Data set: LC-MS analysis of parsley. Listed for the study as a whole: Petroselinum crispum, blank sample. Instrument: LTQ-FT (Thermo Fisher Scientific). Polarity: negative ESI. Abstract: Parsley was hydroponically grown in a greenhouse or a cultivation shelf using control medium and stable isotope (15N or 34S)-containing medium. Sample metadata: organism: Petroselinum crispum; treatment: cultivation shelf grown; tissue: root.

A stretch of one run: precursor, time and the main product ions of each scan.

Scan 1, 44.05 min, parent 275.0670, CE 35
{203.0274, 100}
{231.1287, 10}

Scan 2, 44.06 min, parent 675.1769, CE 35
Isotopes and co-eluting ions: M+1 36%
{304.7758, 5}
{341.0085, 7}
{343.3131, 32}
{345.3742, 28}
{363.1924, 17}
{382.7203, 12}
{383.3584, 100}
{399.3460, 8}
{479.0521, 5}
{490.1240, 9}
{499.4729, 11}
{511.3859, 12}
{553.3483, 16}
{554.2828, 5}
{569.3315, 5}
{571.2571, 6}
{586.3115, 7}
{587.1988, 18}
{629.1521, 27}
{630.9423, 10}
{656.2552, 7}
{657.3499, 23}

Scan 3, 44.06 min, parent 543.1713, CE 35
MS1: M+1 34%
{205.0689, 100}
{317.1909, 2}
{337.0930, 2}
{499.4159, 2}
{525.3480, 3}

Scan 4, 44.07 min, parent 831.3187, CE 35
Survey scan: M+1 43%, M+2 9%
{327.2405, 11}
{387.3223, 32}
{417.3295, 18}
{443.1195, 23}
{461.3707, 11}
{555.3124, 21}
{605.0605, 21}
{606.2935, 36}
{634.7628, 10}
{699.3184, 11}
{701.4123, 16}
{749.8173, 25}
{766.3000, 11}
{784.8437, 44}
{785.4545, 74}
{786.2268, 100}
{787.3849, 41}
{788.2864, 32}
{796.1896, 19}
{810.5156, 38}
{812.2542, 12}
{814.1494, 26}

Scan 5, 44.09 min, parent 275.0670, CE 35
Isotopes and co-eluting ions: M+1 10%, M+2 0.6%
{203.0786, 100}
{231.1492, 10}

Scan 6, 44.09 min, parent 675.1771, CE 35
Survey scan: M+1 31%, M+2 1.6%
{199.1983, 15}
{283.3134, 15}
{311.1801, 13}
{343.1596, 41}
{344.1841, 12}
{345.1569, 80}
{363.2954, 12}
{364.3094, 22}
{383.1078, 83}
{384.2026, 100}
{405.2462, 16}
{479.3792, 13}
{500.6600, 16}
{507.2759, 23}
{511.7756, 17}
{604.3511, 13}
{608.2523, 14}
{614.3682, 14}
{630.3040, 26}
{632.2103, 79}
{639.5425, 16}
{658.3709, 91}

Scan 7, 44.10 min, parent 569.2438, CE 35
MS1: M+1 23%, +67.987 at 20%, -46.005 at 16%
{175.1321, 3}
{285.0498, 2}
{399.2354, 40}
{400.2493, 46}
{401.2796, 100}
{417.2138, 19}
{418.2335, 31}
{419.2371, 67}
{432.3121, 3}
{433.2869, 3}
{451.2628, 2}
{465.2677, 87}
{525.3937, 5}
{533.2314, 2}
{536.1729, 4}
{537.2859, 27}
{551.2932, 7}

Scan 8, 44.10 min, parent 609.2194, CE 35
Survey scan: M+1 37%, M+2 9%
{223.1418, 4}
{300.1587, 9}
{315.1501, 10}
{333.0645, 6}
{361.2370, 5}
{401.1147, 24}
{417.3609, 12}
{427.2203, 21}
{432.4662, 8}
{433.2457, 4}
{445.2238, 100}
{456.4567, 4}
{459.3164, 4}
{465.0872, 12}
{477.4318, 8}
{495.1623, 4}
{521.3499, 5}
{529.2171, 5}
{536.9241, 14}
{565.3222, 17}
{590.5512, 11}
{591.3128, 22}

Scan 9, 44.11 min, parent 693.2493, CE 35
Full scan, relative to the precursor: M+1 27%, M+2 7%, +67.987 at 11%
{249.1097, 12}
{292.1544, 21}
{295.1244, 24}
{310.1712, 20}
{325.1529, 83}
{337.2197, 67}
{339.3596, 18}
{403.4756, 12}
{474.4837, 11}
{491.5718, 12}
{517.4316, 27}
{521.1381, 14}
{539.4798, 12}
{564.4164, 32}
{589.1235, 13}
{613.1668, 17}
{647.1973, 16}
{649.3596, 100}
{650.1633, 30}
{661.3188, 13}
{663.3652, 36}
{675.4391, 94}

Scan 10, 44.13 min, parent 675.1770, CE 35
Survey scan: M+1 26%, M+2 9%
{242.2767, 23}
{307.0613, 12}
{311.2346, 11}
{343.1973, 39}
{344.0757, 34}
{345.1455, 34}
{346.3049, 21}
{364.1985, 17}
{383.2377, 97}
{384.1496, 100}
{430.4011, 11}
{487.0562, 18}
{490.4047, 37}
{495.7871, 12}
{508.3762, 15}
{509.6163, 24}
{547.7011, 26}
{587.7331, 45}
{631.4560, 13}
{632.5649, 21}
{633.2288, 14}
{658.1132, 93}

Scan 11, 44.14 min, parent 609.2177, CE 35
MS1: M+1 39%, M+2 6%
{193.8223, 5}
{223.1431, 19}
{326.7786, 7}
{333.0281, 15}
{359.1078, 6}
{383.1332, 14}
{401.2096, 16}
{417.1755, 12}
{427.1921, 37}
{431.2617, 5}
{433.0363, 18}
{440.3527, 4}
{445.2765, 100}
{473.2380, 4}
{477.3062, 5}
{493.4392, 9}
{523.4820, 5}
{529.2382, 5}
{537.0038, 9}
{565.3965, 10}
{571.1354, 7}
{591.2482, 36}

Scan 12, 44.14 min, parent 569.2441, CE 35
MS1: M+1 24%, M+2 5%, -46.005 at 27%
{399.1368, 30}
{400.1804, 54}
{401.1664, 100}
{417.2008, 16}
{418.1873, 31}
{419.1769, 71}
{433.0745, 4}
{465.3093, 80}
{509.2803, 4}
{525.3395, 5}
{536.0152, 2}
{537.2260, 24}
{551.2056, 5}
